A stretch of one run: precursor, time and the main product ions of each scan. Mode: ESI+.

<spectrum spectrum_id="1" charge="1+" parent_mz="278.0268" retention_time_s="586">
<mz_values>56.9651 73.9914 74.9754 231.9950 236.0717 250.0057 255.0110 273.0218</mz_values>
<intensity_values>100 4 5 55 13 59 11 8</intensity_values>
</spectrum>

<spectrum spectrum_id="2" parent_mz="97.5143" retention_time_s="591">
<mz_values>55.9347 56.9651 72.9371</mz_values>
<intensity_values>17 100 15</intensity_values>
</spectrum>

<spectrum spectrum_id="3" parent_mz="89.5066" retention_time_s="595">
<mz_values>55.9347 56.9651 57.9351 72.9370</mz_values>
<intensity_values>81 100 9 51</intensity_values>
</spectrum>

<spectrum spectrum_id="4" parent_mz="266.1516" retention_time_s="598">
<mz_values>53.8926 57.0702 61.0412 91.9249 144.8323 152.0621 165.0702 167.0855 168.0887</mz_values>
<intensity_values>5 4 5 5 5 7 12 100 33</intensity_values>
</spectrum>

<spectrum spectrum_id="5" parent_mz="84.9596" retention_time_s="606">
<mz_values>53.0025 56.0496 56.9651 71.9518 84.9597</mz_values>
<intensity_values>15 6 100 6 10</intensity_values>
</spectrum>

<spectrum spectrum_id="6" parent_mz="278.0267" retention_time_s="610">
<mz_values>51.0233 56.9651 219.0570 231.9945 236.0712 250.0054 255.0111</mz_values>
<intensity_values>23 100 37 45 5 59 14</intensity_values>
</spectrum>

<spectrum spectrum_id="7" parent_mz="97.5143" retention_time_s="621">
<mz_values>55.9348 56.9651 72.9372 90.9477</mz_values>
<intensity_values>18 100 11 9</intensity_values>
</spectrum>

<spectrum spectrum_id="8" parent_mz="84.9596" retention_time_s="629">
<mz_values>53.0026 56.9651 80.0537 84.9596</mz_values>
<intensity_values>10 100 6 17</intensity_values>
</spectrum>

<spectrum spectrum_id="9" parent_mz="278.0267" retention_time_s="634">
<mz_values>56.9651 73.9916 231.9949 236.0711 250.0054 255.0105</mz_values>
<intensity_values>100 4 51 6 53 11</intensity_values>
</spectrum>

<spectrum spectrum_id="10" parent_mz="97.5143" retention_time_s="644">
<mz_values>55.9346 56.9651 72.9372</mz_values>
<intensity_values>15 100 12</intensity_values>
</spectrum>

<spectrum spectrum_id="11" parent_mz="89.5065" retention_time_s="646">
<mz_values>55.9347 56.8988 56.9651 57.9351 72.9371</mz_values>
<intensity_values>86 4 100 12 61</intensity_values>
</spectrum>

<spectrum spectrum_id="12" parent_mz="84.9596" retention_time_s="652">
<mz_values>53.0026 56.9651 79.0095 84.9597</mz_values>
<intensity_values>8 100 5 13</intensity_values>
</spectrum>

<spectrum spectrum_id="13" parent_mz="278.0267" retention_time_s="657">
<mz_values>56.9651 231.9947 236.0717 250.0055 255.0110</mz_values>
<intensity_values>100 42 10 46 10</intensity_values>
</spectrum>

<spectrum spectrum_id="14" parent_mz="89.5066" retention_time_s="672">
<mz_values>55.9347 56.9651 57.9351 72.9372</mz_values>
<intensity_values>70 100 24 50</intensity_values>
</spectrum>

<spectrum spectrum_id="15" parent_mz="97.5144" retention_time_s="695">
<mz_values>55.9348 56.9651 72.9371</mz_values>
<intensity_values>12 100 10</intensity_values>
</spectrum>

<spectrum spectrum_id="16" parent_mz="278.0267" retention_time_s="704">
<mz_values>56.9651 73.9912 91.9237 231.9953 236.0714 250.0058 255.0119</mz_values>
<intensity_values>100 5 5 39 15 53 12</intensity_values>
</spectrum>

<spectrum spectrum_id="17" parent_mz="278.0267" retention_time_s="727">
<mz_values>56.9651 172.9517 231.9956 236.0706 250.0060 255.0114</mz_values>
<intensity_values>100 14 32 13 36 11</intensity_values>
</spectrum>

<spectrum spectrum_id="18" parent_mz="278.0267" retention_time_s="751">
<mz_values>56.9651 73.9911 231.9945 236.0710 250.0060 251.0086 255.0126</mz_values>
<intensity_values>100 5 53 15 54 5 8</intensity_values>
</spectrum>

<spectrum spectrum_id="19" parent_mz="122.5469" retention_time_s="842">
<mz_values>56.9651 79.0178 88.0231 91.9240</mz_values>
<intensity_values>100 10 14 7</intensity_values>
</spectrum>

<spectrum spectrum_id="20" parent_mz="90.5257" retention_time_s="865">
<mz_values>55.9347 56.9650 57.9350 59.9306 65.0387 72.9373</mz_values>
<intensity_values>34 29 100 24 6 17</intensity_values>
</spectrum>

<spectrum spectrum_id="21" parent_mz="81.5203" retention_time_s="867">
<mz_values>53.0025 53.9978 54.0342 56.9651</mz_values>
<intensity_values>10 6 50 100</intensity_values>
</spectrum>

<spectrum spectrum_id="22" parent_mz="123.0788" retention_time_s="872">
<mz_values>56.9650 63.0617 82.0525 95.0491</mz_values>
<intensity_values>100 5 13 6</intensity_values>
</spectrum>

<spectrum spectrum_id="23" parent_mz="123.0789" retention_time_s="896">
<mz_values>50.0154 56.9651 82.0525 88.0239 95.0491 100.9443</mz_values>
<intensity_values>7 100 76 7 7 7</intensity_values>
</spectrum>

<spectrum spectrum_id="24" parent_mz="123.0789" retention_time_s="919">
<mz_values>53.0390 56.0499 56.9651 82.0525 83.0604 95.0492 107.0606</mz_values>
<intensity_values>4 5 23 100 11 5 5</intensity_values>
</spectrum>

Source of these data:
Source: Homo sapiens
MS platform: Q Exactive
Sample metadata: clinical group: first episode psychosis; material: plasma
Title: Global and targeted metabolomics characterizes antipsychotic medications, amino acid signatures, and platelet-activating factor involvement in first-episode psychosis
